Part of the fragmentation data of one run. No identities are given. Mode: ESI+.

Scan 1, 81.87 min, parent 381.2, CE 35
293.2 3
321.1 3
323.2 8
363.2 100

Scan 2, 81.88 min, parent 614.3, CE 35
211.3 17
237.1 25
255.3 16
297.2 16
324.2 16
329.5 19
344.3 16
367.7 32
393.3 18
395.2 25
396.0 24
425.3 25
431.2 27
455.1 24
467.4 16
475.8 27
485.3 20
489.6 25
523.2 28
525.1 18
528.6 17
547.4 23
553.3 17
555.3 66
556.6 21
559.4 22
561.3 17
570.1 46
572.5 17
578.2 37
581.5 65
596.0 100
596.6 26
599.7 37
600.9 56
605.8 29

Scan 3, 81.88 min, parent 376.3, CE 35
201.7 2
226.2 100
226.9 3
332.5 2
340.6 2
341.4 5
357.7 3
358.6 13
359.3 7

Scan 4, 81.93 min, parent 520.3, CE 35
184.0 100
502.4 58

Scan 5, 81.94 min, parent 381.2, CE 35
251.1 4
293.2 3
303.2 3
321.2 3
363.3 100
364.2 4

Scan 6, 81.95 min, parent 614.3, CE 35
181.2 14
195.4 30
228.2 12
235.2 17
251.6 10
284.9 19
293.1 11
307.6 25
312.4 9
325.2 22
365.2 16
366.2 9
387.0 20
403.0 11
421.0 12
424.1 11
425.9 18
433.3 17
455.4 28
457.4 14
507.7 12
525.2 17
526.2 19
527.1 9
529.2 14
540.3 16
541.5 13
561.2 27
567.8 30
573.8 17
575.8 26
583.1 21
595.6 100
596.6 46
597.2 12
600.6 14

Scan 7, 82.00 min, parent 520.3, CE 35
184.0 100
502.4 58

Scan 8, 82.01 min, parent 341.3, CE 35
247.2 4
307.2 8
325.2 100

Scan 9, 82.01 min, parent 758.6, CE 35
241.3 41
281.1 100
311.6 33
329.5 16
344.2 9
354.4 28
366.3 7
396.5 8
412.1 20
439.4 9
456.2 14
500.9 25
502.6 27
503.2 42
520.5 7
522.2 14
524.1 15
599.3 25
614.5 60
634.9 7
639.3 38
640.0 30
652.5 32
678.7 15
687.0 58
687.6 56
699.8 8
707.4 10
712.0 9
713.1 14
714.4 8
722.6 37
725.2 31
735.4 28
740.5 28
741.3 25

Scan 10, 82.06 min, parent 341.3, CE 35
247.1 3
307.3 7
324.6 9
325.3 100

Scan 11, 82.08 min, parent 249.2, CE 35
94.9 2
100.9 5
114.9 29
117.0 14
133.0 3
173.0 100
175.0 7
189.1 3
221.2 2
231.1 11

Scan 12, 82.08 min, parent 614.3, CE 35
179.2 17
215.0 15
283.4 19
294.2 10
307.0 11
309.0 11
326.9 19
343.4 11
349.4 13
392.2 14
414.6 15
426.1 18
432.7 10
445.3 16
461.7 10
507.3 14
512.2 10
529.6 12
532.6 12
535.3 17
539.9 13
555.2 59
556.6 18
560.1 17
564.7 20
566.5 35
568.5 15
569.5 19
572.3 24
578.3 15
581.6 14
582.5 53
584.1 14
595.7 100
596.5 42
597.5 25

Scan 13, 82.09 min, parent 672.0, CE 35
239.0 51
283.3 56
323.4 28
327.9 34
333.2 29
351.2 37
371.3 39
376.5 47
422.3 56
435.3 43
452.7 42
482.3 34
483.1 28
499.8 32
502.9 38
538.4 31
539.6 35
540.4 41
548.8 49
582.9 44
584.4 64
585.4 35
587.6 61
598.5 36
599.4 30
605.5 48
611.5 92
612.5 40
623.3 51
625.4 35
628.6 91
629.4 32
636.1 45
653.2 34
654.4 100
655.5 59

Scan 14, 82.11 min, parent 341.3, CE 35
307.2 9
325.2 100

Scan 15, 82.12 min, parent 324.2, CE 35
212.0 3
268.1 100

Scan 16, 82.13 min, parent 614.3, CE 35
221.2 23
235.2 19
249.2 18
265.0 41
293.1 38
304.2 19
311.3 25
327.4 23
366.9 30
367.5 24
411.3 24
415.5 37
423.5 37
440.3 19
468.4 21
475.4 25
478.5 25
482.2 35
509.2 36
519.9 49
533.1 39
538.2 33
540.5 25
554.1 55
555.5 35
565.3 49
567.3 31
570.4 61
572.5 98
575.6 20
577.2 19
578.6 28
581.4 46
586.0 42
596.4 100
605.5 43

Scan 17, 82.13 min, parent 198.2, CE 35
66.9 20
68.9 45
70.9 10
71.9 14
78.9 21
80.9 42
81.8 5
82.9 100
85.0 12
85.9 15
87.9 4
91.0 5
92.9 37
94.9 54
95.9 7
97.0 91
99.9 26
106.9 54
108.9 13
110.1 11
110.9 26
113.9 29
121.0 54
123.0 6
124.0 6
124.9 19
128.0 25
135.0 12
136.9 6
138.1 9
139.1 8
142.2 4
156.3 13
160.8 4
163.0 14
180.2 30

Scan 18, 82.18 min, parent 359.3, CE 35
122.9 3
133.0 3
229.1 2
247.1 5
251.3 15
253.1 3
265.1 9
271.1 3
285.0 2
318.5 3
323.4 5
341.1 100
342.0 5

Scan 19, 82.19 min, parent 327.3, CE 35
129.8 3
156.0 3
213.0 3
214.1 4
228.0 2
249.4 3
250.3 6
282.3 8
292.2 4
297.1 3
310.2 100
311.2 4

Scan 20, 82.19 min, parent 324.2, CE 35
212.1 4
268.2 100

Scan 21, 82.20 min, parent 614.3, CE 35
185.2 23
214.0 15
311.1 17
322.5 14
332.6 11
354.3 23
358.6 24
367.4 22
368.3 24
381.5 10
397.4 21
425.5 12
430.2 19
439.3 35
446.5 18
466.3 12
471.5 31
501.9 12
526.3 12
533.4 18
536.7 11
539.0 22
547.7 10
552.0 18
553.3 12
555.2 20
560.2 10
561.6 10
572.2 36
578.8 31
579.4 19
585.7 14
586.4 19
595.5 27
596.5 100
597.2 41

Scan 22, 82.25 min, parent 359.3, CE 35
121.1 3
122.9 3
136.8 4
163.1 2
185.2 2
211.1 3
229.1 2
247.2 4
251.2 17
255.1 2
265.2 9
271.0 4
277.8 3
281.1 3
299.3 3
315.4 4
323.3 7
331.4 4
341.2 100

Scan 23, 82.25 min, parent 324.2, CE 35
212.1 3
268.1 100

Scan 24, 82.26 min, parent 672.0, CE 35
195.1 29
251.1 16
262.9 27
269.5 17
274.2 16
283.1 19
291.5 75
295.1 17
359.4 36
371.2 21
381.3 16
409.4 20
416.3 22
417.1 40
437.2 46
439.3 16
456.9 20
467.7 24
483.0 68
497.5 29
499.1 34
500.9 38
525.4 33
532.3 16
539.0 31
579.1 46
595.4 16
597.1 32
609.6 56
611.7 16
613.5 44
625.7 32
627.3 100
648.4 39
653.0 49
653.7 28

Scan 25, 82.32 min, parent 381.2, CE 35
209.1 2
263.0 2
293.2 3
321.1 2
323.0 3
335.2 3
363.3 100
372.0 3

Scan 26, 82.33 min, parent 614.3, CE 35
174.7 10
185.3 10
279.4 6
281.9 9
291.0 10
308.7 10
311.4 19
325.1 7
331.2 9
337.3 21
367.3 10
380.6 16
393.3 10
400.7 16
405.4 9
406.2 10
425.3 9
434.2 6
493.9 18
509.6 21
510.7 8
540.3 13
545.0 16
554.4 38
556.3 9
565.1 100
566.2 11
567.7 12
569.6 14
570.4 18
572.0 9
573.1 35
582.8 19
585.6 14
596.3 80
597.2 48

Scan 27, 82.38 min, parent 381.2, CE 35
265.1 2
281.2 2
290.6 2
321.3 4
323.2 6
335.4 2
363.2 100
364.3 3
372.4 2

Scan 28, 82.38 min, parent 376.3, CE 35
111.0 13
122.2 12
123.1 6
125.4 5
153.1 6
169.3 8
178.9 7
179.5 7
188.0 12
195.0 17
200.4 12
219.0 11
224.2 8
226.3 91
248.1 6
249.2 11
253.2 13
254.3 11
255.2 5
285.4 8
287.1 11
293.7 21
298.9 6
318.2 19
325.1 6
327.4 20
331.3 14
333.9 8
335.0 15
341.1 100
345.3 17
348.3 7
358.2 80
359.2 96
367.2 7
376.7 12

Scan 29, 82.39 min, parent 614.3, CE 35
213.0 7
222.8 9
253.2 12
293.3 18
296.1 23
307.1 13
316.2 9
335.4 9
350.6 7
352.1 15
355.4 20
367.4 7
371.3 22
372.5 11
428.2 9
440.6 8
447.3 12
455.1 8
461.5 13
465.5 11
509.6 16
510.3 17
525.4 8
553.6 18
560.4 14
564.5 10
567.8 53
568.8 15
569.8 20
574.1 14
578.1 15
581.4 14
587.3 9
593.4 8
595.6 100
596.4 53

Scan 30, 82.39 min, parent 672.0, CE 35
251.2 14
277.3 11
309.4 15
311.0 36
325.4 11
337.3 16
363.0 17
369.3 26
380.2 16
385.3 14
397.1 17
411.2 29
421.3 12
427.5 22
437.3 29
452.7 22
459.3 16
462.2 16
464.4 15
478.9 11
481.3 12
483.4 17
497.5 12
511.4 31
571.3 17
576.2 27
579.5 11
584.8 12
597.3 31
618.3 12
625.7 25
627.1 16
634.6 19
637.5 18
653.2 100
654.3 19

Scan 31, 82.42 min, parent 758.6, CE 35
263.0 31
265.3 10
266.3 25
300.8 17
325.5 21
340.6 33
382.2 21
394.4 21
407.3 27
429.5 26
443.7 88
467.3 63
496.4 11
502.6 87
522.5 11
545.5 24
562.5 39
584.4 13
602.7 33
608.4 35
626.6 50
628.3 59
654.9 32
663.9 10
666.3 59
670.4 23
671.3 69
686.3 33
687.8 45
698.4 25
701.7 31
716.2 23
722.5 97
723.4 29
740.3 100
741.1 73

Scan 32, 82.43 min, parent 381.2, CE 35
209.1 4
224.5 2
319.3 2
323.1 3
335.1 3
363.3 100

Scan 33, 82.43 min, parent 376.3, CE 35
119.0 7
123.0 11
142.9 6
152.9 5
155.0 5
161.2 6
164.1 8
170.5 4
189.2 11
208.1 7
215.2 8
217.1 5
226.1 30
227.3 4
231.1 6
232.2 5
235.9 4
240.9 5
248.2 6
268.2 4
269.4 13
285.2 11
287.1 7
299.0 5
305.3 5
309.4 4
318.4 28
326.9 13
330.2 23
331.2 10
341.2 45
343.4 7
358.3 100
359.1 50
361.1 5
366.3 10

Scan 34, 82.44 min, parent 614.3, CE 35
220.6 36
288.5 20
293.0 14
305.5 15
341.2 21
363.2 14
371.2 12
392.3 11
393.3 26
395.3 20
415.3 12
439.3 13
441.5 24
442.8 17
446.4 11
454.3 17
468.6 45
478.4 12
482.4 19
485.4 14
498.4 13
509.3 18
515.6 15
526.3 20
528.5 19
539.2 16
540.2 11
550.3 29
565.9 12
572.1 50
573.1 18
578.4 20
595.4 26
596.5 100
597.4 24
604.5 29

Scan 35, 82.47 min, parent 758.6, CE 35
281.3 70
308.1 20
321.3 20
341.0 47
410.8 44
412.1 20
420.8 34
492.6 23
503.2 20
505.3 37
516.3 27
525.5 73
539.4 34
552.3 24
564.3 73
575.7 22
578.4 44
583.3 27
585.2 68
601.6 37
610.6 57
617.5 27
628.2 41
641.5 34
650.2 40
657.8 45
675.0 25
695.2 32
697.7 100
712.7 36
716.9 61
722.6 78
723.7 54
728.5 29
740.3 27
741.6 54

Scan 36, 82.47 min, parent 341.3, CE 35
307.2 7
325.2 100

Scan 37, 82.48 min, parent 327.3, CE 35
95.0 3
116.9 3
130.9 2
143.0 3
212.2 2
214.2 3
228.1 7
249.3 6
250.2 4
252.1 2
281.4 2
282.2 8
292.2 8
293.2 3
297.3 3
310.2 100
311.2 6

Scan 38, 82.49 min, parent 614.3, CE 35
190.9 16
194.1 9
237.4 17
255.1 15
268.3 9
279.2 13
294.3 11
321.4 32
344.4 19
346.1 17
367.3 15
379.2 11
385.1 23
398.1 15
415.4 10
440.8 10
455.5 14
468.1 10
480.8 13
494.3 16
515.7 13
516.6 34
528.6 12
533.4 20
538.0 27
550.5 12
554.5 19
562.5 12
567.5 53
568.4 11
571.1 23
573.0 23
581.6 26
583.6 20
596.4 35
597.5 100

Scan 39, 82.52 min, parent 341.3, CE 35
247.2 2
307.2 8
325.2 100

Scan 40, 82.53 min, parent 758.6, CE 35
255.1 11
263.0 10
281.2 45
334.9 9
336.2 23
377.1 9
387.5 25
407.0 18
409.7 20
414.5 17
425.5 11
427.5 55
433.2 26
459.1 28
461.0 100
468.3 11
478.2 47
489.3 40
496.3 19
502.9 11
575.5 10
634.9 18
650.2 19
654.8 22
657.3 42
667.5 12
669.8 20
681.6 42
698.7 83
703.7 19
705.1 35
711.5 52
713.4 16
722.3 92
739.8 33
740.6 51

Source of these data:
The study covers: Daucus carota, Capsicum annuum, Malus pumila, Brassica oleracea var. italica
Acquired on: LTQ-FT (Thermo Fisher Scientific)
Run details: organism: Vitis sp.; isolate: KDRI2022_SE62_KP007; tissue: flesh of fruit
Project: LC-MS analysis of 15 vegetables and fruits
